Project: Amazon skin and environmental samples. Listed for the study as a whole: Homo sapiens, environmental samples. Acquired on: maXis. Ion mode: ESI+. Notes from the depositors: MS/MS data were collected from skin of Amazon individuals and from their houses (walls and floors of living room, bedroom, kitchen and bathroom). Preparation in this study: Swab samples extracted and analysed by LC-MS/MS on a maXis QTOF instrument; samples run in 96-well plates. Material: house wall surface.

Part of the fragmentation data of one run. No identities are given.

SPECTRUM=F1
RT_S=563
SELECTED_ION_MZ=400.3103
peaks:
143.010 : 927
172.095 : 1051
193.123 : 1176
199.078 : 1479
213.103 : 998
215.081 : 963
241.209 : 1051
254.100 : 927
265.148 : 1016
289.221 : 1230
296.214 : 1212
299.155 : 1390
321.236 : 1034
394.146 : 1123
398.029 : 1212
398.154 : 1230
398.360 : 1319
400.310 : 10000
$$$$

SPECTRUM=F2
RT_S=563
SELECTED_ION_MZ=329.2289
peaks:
86.102 : 1171
130.086 : 1306
172.118 : 1104
181.075 : 1171
185.132 : 1194
195.148 : 1464
196.168 : 1509
239.179 : 1306
245.102 : 1464
267.159 : 1239
275.192 : 1126
286.906 : 1058
289.140 : 1373
294.226 : 1194
295.191 : 1284
311.221 : 1036
327.241 : 1869
329.229 : 10000
$$$$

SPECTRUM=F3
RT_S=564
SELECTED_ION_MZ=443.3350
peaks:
109.079 : 370
121.102 : 536
149.136 : 521
171.120 : 740
198.103 : 355
217.085 : 491
225.117 : 385
231.215 : 438
237.022 : 438
259.094 : 408
299.163 : 363
329.245 : 468
360.209 : 393
408.763 : 483
424.360 : 378
425.429 : 393
427.347 : 544
443.333 : 10000
$$$$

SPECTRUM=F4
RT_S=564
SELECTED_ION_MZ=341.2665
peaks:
131.069 : 861
147.075 : 547
186.115 : 820
187.188 : 629
209.085 : 656
213.108 : 806
216.158 : 547
241.193 : 642
255.122 : 547
284.178 : 587
292.282 : 533
301.141 : 1913
321.215 : 519
323.186 : 779
325.246 : 533
339.137 : 519
339.174 : 587
341.266 : 10000
$$$$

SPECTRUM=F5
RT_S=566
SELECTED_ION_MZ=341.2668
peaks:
112.050 : 923
173.074 : 758
176.118 : 791
217.082 : 807
218.088 : 1186
227.194 : 1071
267.152 : 923
267.305 : 824
274.154 : 758
295.236 : 1136
299.129 : 857
301.144 : 956
309.218 : 758
311.186 : 923
323.152 : 923
339.222 : 1087
339.350 : 890
341.268 : 10000
$$$$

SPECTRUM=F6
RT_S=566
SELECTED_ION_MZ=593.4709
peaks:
124.038 : 1099
237.132 : 1250
311.218 : 1666
313.234 : 4243
314.241 : 1970
352.150 : 1155
371.361 : 1212
411.365 : 1895
439.326 : 1080
487.340 : 1118
509.835 : 1080
545.368 : 1155
567.286 : 1118
587.906 : 1155
590.442 : 4849
591.459 : 3086
591.863 : 1080
593.474 : 10000
$$$$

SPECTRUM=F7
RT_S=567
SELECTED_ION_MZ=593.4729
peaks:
109.102 : 900
171.113 : 786
175.138 : 1064
183.061 : 798
280.181 : 811
295.190 : 824
311.229 : 1698
313.234 : 2688
314.242 : 1052
335.230 : 837
358.280 : 811
365.192 : 1141
375.204 : 811
421.262 : 925
489.322 : 786
590.441 : 1851
591.459 : 5361
593.476 : 10000
$$$$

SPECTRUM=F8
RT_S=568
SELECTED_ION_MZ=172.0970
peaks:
87.044 : 8218
172.098 : 10000
$$$$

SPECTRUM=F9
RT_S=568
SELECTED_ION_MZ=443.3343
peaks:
127.009 : 695
172.105 : 714
173.095 : 665
190.082 : 595
197.080 : 526
197.144 : 585
216.126 : 674
241.141 : 793
245.224 : 585
284.839 : 585
374.205 : 555
385.253 : 665
390.303 : 526
397.341 : 516
425.352 : 536
427.347 : 645
441.327 : 912
443.334 : 10000
$$$$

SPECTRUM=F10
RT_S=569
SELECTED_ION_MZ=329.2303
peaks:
125.056 : 768
146.093 : 1003
153.098 : 1003
154.096 : 1129
162.996 : 909
163.146 : 941
173.144 : 1003
205.083 : 753
210.121 : 1129
211.108 : 1285
261.152 : 1003
293.108 : 1097
293.174 : 988
327.199 : 1426
327.209 : 1144
327.253 : 800
327.384 : 815
329.229 : 10000
$$$$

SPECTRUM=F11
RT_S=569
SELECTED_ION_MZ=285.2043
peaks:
80.947 : 2205
111.115 : 1693
140.079 : 2008
159.985 : 1771
182.099 : 2284
204.125 : 1771
212.097 : 1417
216.073 : 1299
225.060 : 2559
229.128 : 1456
238.119 : 1339
244.033 : 1575
248.175 : 1812
268.278 : 2086
269.158 : 2874
269.197 : 1693
283.157 : 1732
285.203 : 10000
$$$$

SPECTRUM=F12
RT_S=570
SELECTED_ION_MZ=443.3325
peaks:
99.044 : 618
125.096 : 636
163.067 : 565
167.998 : 484
199.078 : 618
221.025 : 860
223.131 : 555
331.080 : 475
373.240 : 547
383.363 : 466
394.359 : 493
396.300 : 475
417.150 : 520
441.181 : 672
441.307 : 744
441.351 : 699
441.382 : 798
443.333 : 10000
$$$$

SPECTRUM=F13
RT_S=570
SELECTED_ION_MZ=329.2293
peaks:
95.087 : 1283
151.109 : 1302
159.078 : 882
209.120 : 902
211.096 : 1062
211.165 : 1143
251.200 : 1443
263.119 : 922
283.147 : 962
285.181 : 1343
287.159 : 1223
290.117 : 822
291.202 : 902
308.684 : 1523
311.225 : 1022
327.218 : 882
327.252 : 1002
329.229 : 10000
$$$$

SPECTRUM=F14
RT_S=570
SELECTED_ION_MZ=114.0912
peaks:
113.073 : 1478
114.090 : 10000
114.126 : 1065
114.270 : 609
$$$$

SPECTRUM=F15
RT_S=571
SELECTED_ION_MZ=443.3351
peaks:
87.044 : 517
130.083 : 475
143.088 : 483
149.136 : 475
165.092 : 594
172.094 : 475
202.082 : 526
202.110 : 509
254.091 : 458
274.164 : 577
283.161 : 450
313.230 : 500
342.187 : 789
427.313 : 483
441.185 : 458
441.321 : 696
441.333 : 560
443.333 : 10000
$$$$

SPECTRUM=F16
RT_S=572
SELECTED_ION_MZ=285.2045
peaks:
123.074 : 1700
176.094 : 1735
183.079 : 2109
196.135 : 2177
199.083 : 1632
211.116 : 1666
217.079 : 1735
233.755 : 1769
234.087 : 1837
244.076 : 1973
245.143 : 1531
249.150 : 1565
253.116 : 2822
261.895 : 1769
266.120 : 1497
269.194 : 1394
283.153 : 2891
285.201 : 10000
$$$$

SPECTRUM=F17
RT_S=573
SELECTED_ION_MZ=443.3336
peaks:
124.073 : 349
161.128 : 397
167.098 : 290
173.102 : 267
176.047 : 249
201.142 : 261
256.136 : 349
279.180 : 302
295.236 : 344
319.048 : 284
358.212 : 367
395.279 : 308
399.269 : 296
426.245 : 326
441.166 : 308
441.282 : 296
441.315 : 349
443.334 : 10000
$$$$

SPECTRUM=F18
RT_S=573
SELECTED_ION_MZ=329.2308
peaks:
90.977 : 1049
155.106 : 1161
166.125 : 1094
179.101 : 1071
189.160 : 1138
191.070 : 1094
205.074 : 1161
209.134 : 1361
211.171 : 982
213.146 : 1473
273.112 : 1005
290.148 : 982
311.217 : 1005
313.177 : 1227
327.135 : 1071
327.221 : 982
327.256 : 2120
329.229 : 10000
$$$$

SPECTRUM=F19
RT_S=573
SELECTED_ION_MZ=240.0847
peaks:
136.115 : 1331
144.101 : 2258
151.109 : 1854
152.034 : 2218
159.081 : 3145
172.097 : 10000
173.099 : 2137
180.026 : 1936
180.063 : 1008
186.221 : 1693
194.185 : 1411
196.107 : 2137
196.179 : 363
205.123 : 2542
212.103 : 1814
223.137 : 1129
240.082 : 2703
$$$$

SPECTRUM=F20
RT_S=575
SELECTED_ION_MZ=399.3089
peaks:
83.089 : 151
84.052 : 156
101.096 : 123
136.050 : 144
137.144 : 123
171.048 : 156
199.077 : 163
254.100 : 123
259.174 : 139
287.274 : 123
299.167 : 211
351.282 : 123
380.256 : 166
383.332 : 142
397.183 : 137
397.248 : 142
397.292 : 235
399.309 : 10000
$$$$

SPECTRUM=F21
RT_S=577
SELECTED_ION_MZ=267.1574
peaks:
87.046 : 246
101.058 : 632
105.072 : 186
111.080 : 218
172.095 : 769
173.100 : 204
181.121 : 211
183.149 : 200
186.113 : 1946
191.106 : 263
194.075 : 172
203.118 : 169
208.093 : 327
248.131 : 221
248.162 : 169
249.145 : 471
265.187 : 176
267.158 : 10000
$$$$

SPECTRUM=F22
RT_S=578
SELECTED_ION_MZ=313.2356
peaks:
113.058 : 228
120.084 : 309
147.126 : 365
149.025 : 177
149.100 : 405
156.009 : 304
156.108 : 187
165.132 : 228
209.122 : 284
222.156 : 182
268.268 : 253
279.240 : 334
286.247 : 182
311.155 : 319
311.183 : 243
311.208 : 248
311.238 : 202
313.235 : 10000
$$$$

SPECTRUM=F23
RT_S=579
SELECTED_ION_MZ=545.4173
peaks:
107.089 : 937
121.100 : 968
139.034 : 983
217.162 : 937
233.116 : 4409
234.118 : 1505
235.132 : 2427
236.129 : 1091
261.145 : 1121
262.152 : 1260
265.154 : 1229
267.110 : 1044
267.160 : 1567
270.228 : 983
313.237 : 1274
507.450 : 968
543.389 : 968
545.419 : 10000
$$$$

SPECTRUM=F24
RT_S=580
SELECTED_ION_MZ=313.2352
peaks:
124.038 : 370
135.113 : 505
149.025 : 397
177.045 : 370
191.169 : 431
205.080 : 310
214.114 : 330
221.105 : 343
247.102 : 384
251.137 : 397
255.109 : 357
259.206 : 296
276.232 : 397
277.201 : 310
306.258 : 310
311.144 : 343
311.261 : 437
313.235 : 10000
$$$$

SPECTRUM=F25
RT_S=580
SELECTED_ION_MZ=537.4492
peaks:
85.067 : 701
96.079 : 743
111.067 : 691
228.160 : 691
254.096 : 712
283.190 : 1131
284.289 : 817
298.347 : 1089
307.160 : 775
311.215 : 2461
312.218 : 1016
373.271 : 701
381.796 : 1172
534.419 : 1519
534.975 : 712
535.431 : 1476
535.465 : 922
537.448 : 10000
$$$$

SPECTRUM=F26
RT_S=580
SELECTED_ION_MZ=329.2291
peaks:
86.058 : 736
207.161 : 613
215.092 : 663
245.037 : 822
259.152 : 847
260.093 : 564
268.122 : 564
287.149 : 687
288.181 : 687
289.147 : 626
293.214 : 1448
295.195 : 601
312.113 : 675
327.159 : 1116
327.214 : 650
327.247 : 712
327.354 : 687
329.230 : 10000
$$$$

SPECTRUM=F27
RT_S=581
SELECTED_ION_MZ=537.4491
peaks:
105.078 : 1054
145.102 : 942
164.117 : 1182
165.163 : 991
211.102 : 958
211.137 : 1118
270.323 : 991
274.800 : 942
282.277 : 1326
293.134 : 1134
298.348 : 942
307.151 : 2013
311.219 : 3755
352.188 : 1102
523.459 : 1006
534.421 : 1614
535.427 : 1357
537.447 : 10000
$$$$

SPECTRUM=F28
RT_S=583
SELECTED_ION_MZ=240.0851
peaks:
87.045 : 2008
90.977 : 1932
124.097 : 1628
135.078 : 1136
142.162 : 2424
158.084 : 1174
172.057 : 1895
172.097 : 10000
173.096 : 2197
197.149 : 1591
199.091 : 1666
223.132 : 2727
240.083 : 6479
$$$$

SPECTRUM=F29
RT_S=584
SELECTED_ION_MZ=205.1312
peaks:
101.061 : 4827
102.062 : 1756
130.085 : 1254
136.091 : 1599
144.101 : 1505
162.073 : 1819
162.910 : 1568
177.095 : 1693
178.123 : 3763
179.128 : 1128
180.074 : 596
187.085 : 1254
189.113 : 1034
194.127 : 1913
205.130 : 10000
$$$$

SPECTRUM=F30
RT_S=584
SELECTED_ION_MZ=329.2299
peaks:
123.083 : 1378
158.963 : 1190
168.101 : 1169
193.134 : 1232
193.164 : 1357
209.157 : 1357
216.047 : 1169
265.135 : 1232
270.160 : 1273
289.147 : 2588
292.268 : 1148
295.177 : 1252
295.215 : 1294
314.248 : 1169
327.178 : 1273
327.254 : 1273
327.379 : 1628
329.232 : 10000
$$$$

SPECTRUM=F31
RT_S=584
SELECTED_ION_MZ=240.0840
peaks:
99.079 : 1515
143.124 : 1462
145.052 : 1044
155.082 : 1462
158.083 : 1279
165.163 : 1201
172.097 : 5063
173.113 : 496
181.094 : 574
184.205 : 1227
200.091 : 966
221.072 : 1071
240.084 : 10000
$$$$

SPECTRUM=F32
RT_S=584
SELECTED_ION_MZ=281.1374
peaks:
126.081 : 1921
139.123 : 1710
149.028 : 2500
159.121 : 1815
172.102 : 1473
186.109 : 2473
187.117 : 1500
215.069 : 1368
224.121 : 1316
225.116 : 1658
226.111 : 1395
240.139 : 1790
252.146 : 1605
263.209 : 1658
264.171 : 2000
264.213 : 1395
265.144 : 1815
281.136 : 10000
$$$$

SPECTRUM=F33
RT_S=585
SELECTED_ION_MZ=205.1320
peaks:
101.056 : 895
105.072 : 816
125.083 : 579
126.090 : 632
130.085 : 803
132.993 : 605
140.011 : 908
144.115 : 776
148.092 : 540
149.095 : 816
161.101 : 684
175.120 : 553
178.120 : 1473
180.132 : 632
182.212 : 618
189.108 : 540
196.138 : 1053
205.133 : 10000
$$$$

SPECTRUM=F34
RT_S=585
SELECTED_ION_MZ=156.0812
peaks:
97.070 : 665
156.081 : 10000
$$$$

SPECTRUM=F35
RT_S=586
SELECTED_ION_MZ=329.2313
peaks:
86.097 : 1180
101.056 : 1059
139.073 : 833
149.093 : 1111
166.128 : 886
167.926 : 1250
183.139 : 972
199.117 : 938
209.116 : 1250
240.274 : 833
243.050 : 955
262.020 : 1059
290.151 : 1163
295.188 : 1146
311.235 : 1129
323.038 : 920
327.373 : 989
329.229 : 10000
$$$$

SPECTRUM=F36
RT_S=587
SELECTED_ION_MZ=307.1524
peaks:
80.947 : 1534
85.104 : 1209
113.098 : 1442
150.085 : 1093
151.098 : 2372
191.142 : 1581
209.160 : 1372
247.934 : 1791
248.093 : 1140
251.120 : 1209
262.194 : 1326
267.146 : 1302
291.160 : 1256
291.255 : 2094
294.284 : 1186
305.062 : 1279
305.153 : 1488
307.152 : 10000
$$$$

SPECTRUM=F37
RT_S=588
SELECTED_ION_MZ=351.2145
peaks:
89.063 : 340
145.124 : 408
151.095 : 1263
152.101 : 334
175.148 : 317
195.127 : 312
199.215 : 385
203.134 : 329
217.078 : 329
249.106 : 351
291.110 : 317
304.191 : 329
333.227 : 357
333.302 : 1161
335.279 : 1711
349.198 : 1830
349.304 : 340
351.213 : 10000
$$$$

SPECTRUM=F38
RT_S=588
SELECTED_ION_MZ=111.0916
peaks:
96.081 : 828
111.092 : 10000
$$$$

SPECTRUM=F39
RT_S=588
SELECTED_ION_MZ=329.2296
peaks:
129.056 : 733
129.101 : 573
155.102 : 584
189.101 : 573
205.046 : 870
209.119 : 756
211.173 : 962
241.886 : 630
268.164 : 538
271.180 : 550
283.167 : 561
286.149 : 584
289.162 : 550
311.161 : 550
311.226 : 1042
327.146 : 596
327.245 : 527
329.231 : 10000
$$$$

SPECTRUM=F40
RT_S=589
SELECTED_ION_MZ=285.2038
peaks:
85.100 : 2749
122.940 : 2285
141.090 : 2000
163.118 : 1857
171.112 : 1821
209.120 : 2285
216.920 : 2465
217.083 : 3250
219.067 : 2107
228.097 : 1929
237.999 : 2607
243.884 : 1893
251.168 : 1964
252.133 : 1893
270.117 : 1893
283.167 : 1893
283.291 : 2822
285.203 : 10000
$$$$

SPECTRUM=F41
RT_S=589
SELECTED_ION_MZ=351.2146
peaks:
83.083 : 329
89.060 : 334
90.980 : 329
95.084 : 363
98.069 : 386
107.072 : 415
133.081 : 680
151.094 : 1205
169.098 : 392
195.125 : 369
249.140 : 363
285.816 : 461
309.187 : 473
333.301 : 1193
334.298 : 473
335.279 : 968
349.201 : 2266
351.215 : 10000
$$$$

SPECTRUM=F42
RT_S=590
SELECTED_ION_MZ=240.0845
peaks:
87.043 : 2100
158.087 : 2333
159.083 : 1234
169.087 : 1600
172.095 : 10000
174.111 : 2367
180.100 : 667
195.103 : 1300
198.102 : 634
220.142 : 1133
221.146 : 667
222.117 : 1300
223.117 : 1833
240.087 : 5933
$$$$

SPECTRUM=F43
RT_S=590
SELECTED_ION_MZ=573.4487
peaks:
111.075 : 1151
173.149 : 1070
177.112 : 1167
232.126 : 972
243.220 : 1021
251.162 : 972
261.149 : 5381
262.155 : 1378
265.138 : 1005
289.265 : 1118
346.243 : 1021
351.207 : 1021
566.389 : 1167
570.392 : 1021
570.846 : 1572
571.368 : 1118
571.451 : 1102
573.448 : 10000
$$$$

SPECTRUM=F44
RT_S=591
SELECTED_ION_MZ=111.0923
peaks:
97.007 : 1105
111.092 : 10000
$$$$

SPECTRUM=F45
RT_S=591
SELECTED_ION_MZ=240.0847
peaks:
87.046 : 3528
95.086 : 2295
124.060 : 1849
125.094 : 1884
140.096 : 2397
149.129 : 1781
158.081 : 2329
161.096 : 1130
163.075 : 1678
167.103 : 2397
172.096 : 9761
186.221 : 2944
193.010 : 1506
205.080 : 4109
223.176 : 2020
225.117 : 2910
238.088 : 2397
240.084 : 10000
$$$$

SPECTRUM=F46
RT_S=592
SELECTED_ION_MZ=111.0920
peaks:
84.047 : 1050
111.091 : 10000
$$$$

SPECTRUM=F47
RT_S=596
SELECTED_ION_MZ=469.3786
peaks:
111.090 : 1417
191.067 : 1497
191.103 : 1365
200.961 : 1339
202.995 : 1602
217.997 : 1417
227.116 : 1602
241.026 : 1470
242.284 : 1497
270.306 : 1707
287.175 : 1417
307.214 : 1365
446.253 : 1837
466.534 : 10000
467.307 : 1837
467.398 : 3308
467.534 : 4856
469.377 : 9448
$$$$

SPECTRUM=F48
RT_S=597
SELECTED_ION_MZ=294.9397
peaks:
90.976 : 10000
111.059 : 1782
123.081 : 1947
139.074 : 1716
149.020 : 2046
158.966 : 6040
158.988 : 1881
174.069 : 1617
196.118 : 2410
210.060 : 1420
226.950 : 5811
227.014 : 1650
236.105 : 1749
249.140 : 1782
254.100 : 1848
256.120 : 1881
267.126 : 1650
268.147 : 1980
$$$$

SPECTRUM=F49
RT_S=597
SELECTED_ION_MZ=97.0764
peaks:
96.046 : 1185
97.076 : 10000
$$$$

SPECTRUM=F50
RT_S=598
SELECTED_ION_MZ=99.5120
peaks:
78.996 : 858
80.008 : 2410
83.936 : 1320
88.004 : 4060
88.022 : 2178
88.048 : 495
88.978 : 1023
89.001 : 3235
91.009 : 1881
91.963 : 1848
92.946 : 660
97.009 : 10000
98.005 : 5015
$$$$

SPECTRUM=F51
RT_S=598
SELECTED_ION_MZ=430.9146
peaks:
125.067 : 2158
158.965 : 2410
185.094 : 2158
192.080 : 2266
199.077 : 2195
230.163 : 2051
235.098 : 2517
249.018 : 2302
264.090 : 2338
275.142 : 2266
314.244 : 2627
327.221 : 2338
341.062 : 2842
358.005 : 2517
385.303 : 1942
406.944 : 2517
414.134 : 2482
429.316 : 10000
$$$$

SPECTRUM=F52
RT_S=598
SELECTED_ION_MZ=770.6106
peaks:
87.046 : 3665
95.087 : 3713
117.084 : 3318
141.095 : 3713
175.009 : 3464
262.250 : 6880
319.691 : 3911
370.258 : 3218
499.577 : 3169
572.541 : 3416
573.537 : 4258
590.549 : 10000
592.165 : 3069
654.688 : 3169
683.457 : 3367
684.320 : 3564
752.604 : 8911
753.591 : 6582
$$$$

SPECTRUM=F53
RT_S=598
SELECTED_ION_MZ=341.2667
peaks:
126.968 : 2441
141.090 : 2441
163.072 : 2205
188.037 : 2244
213.085 : 2244
240.073 : 2637
247.877 : 2166
265.138 : 2480
273.013 : 2323
287.931 : 2913
296.077 : 2717
301.140 : 2401
312.165 : 3032
313.216 : 2323
316.875 : 2205
318.200 : 2637
339.024 : 2323
341.267 : 10000
$$$$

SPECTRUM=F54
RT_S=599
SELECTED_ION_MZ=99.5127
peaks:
74.937 : 847
77.998 : 780
79.000 : 2051
79.020 : 1136
79.998 : 966
83.995 : 1575
87.005 : 3313
88.004 : 8672
89.003 : 2808
90.025 : 520
91.011 : 669
96.009 : 2051
97.010 : 10000
97.028 : 1924
98.006 : 4949
$$$$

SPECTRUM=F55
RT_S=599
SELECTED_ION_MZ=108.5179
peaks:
86.008 : 2000
87.004 : 10000
88.000 : 1700
89.006 : 1625
90.942 : 1225
91.973 : 1350
92.904 : 1225
95.014 : 1225
96.010 : 5352
97.008 : 1675
97.024 : 1775
98.014 : 4800
98.073 : 1350
98.858 : 975
99.870 : 1100
100.014 : 1400
105.013 : 1700
$$$$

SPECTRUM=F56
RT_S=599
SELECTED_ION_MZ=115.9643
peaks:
74.940 : 2551
75.934 : 1758
90.948 : 2092
90.999 : 2343
92.001 : 2551
92.948 : 2092
94.015 : 795
97.968 : 1674
98.963 : 1589
104.011 : 2844
113.962 : 1465
115.965 : 10000
$$$$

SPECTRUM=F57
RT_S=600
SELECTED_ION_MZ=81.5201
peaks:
79.017 : 10000
79.518 : 1781
$$$$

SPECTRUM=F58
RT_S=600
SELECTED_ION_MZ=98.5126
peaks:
77.999 : 1508
79.019 : 1610
82.997 : 687
83.999 : 636
86.004 : 1672
87.005 : 10000
88.004 : 1724
88.023 : 2297
89.006 : 667
90.010 : 636
90.946 : 718
90.992 : 841
94.009 : 995
96.009 : 6411
96.122 : 728
97.010 : 4604
$$$$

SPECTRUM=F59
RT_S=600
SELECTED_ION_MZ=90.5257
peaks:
78.001 : 1093
79.019 : 10000
80.019 : 2167
82.027 : 926
83.996 : 1055
86.006 : 1204
87.002 : 3833
88.023 : 9961
89.002 : 815
$$$$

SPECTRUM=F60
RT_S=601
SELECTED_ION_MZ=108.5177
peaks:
77.999 : 2135
81.998 : 1780
86.005 : 1780
87.003 : 7827
89.007 : 2206
90.950 : 2456
96.010 : 10000
97.027 : 2384
98.014 : 7119
98.988 : 961
104.905 : 1886
$$$$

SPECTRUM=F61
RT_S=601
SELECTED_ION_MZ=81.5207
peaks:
79.018 : 10000
79.295 : 500
79.433 : 909
79.518 : 2954
$$$$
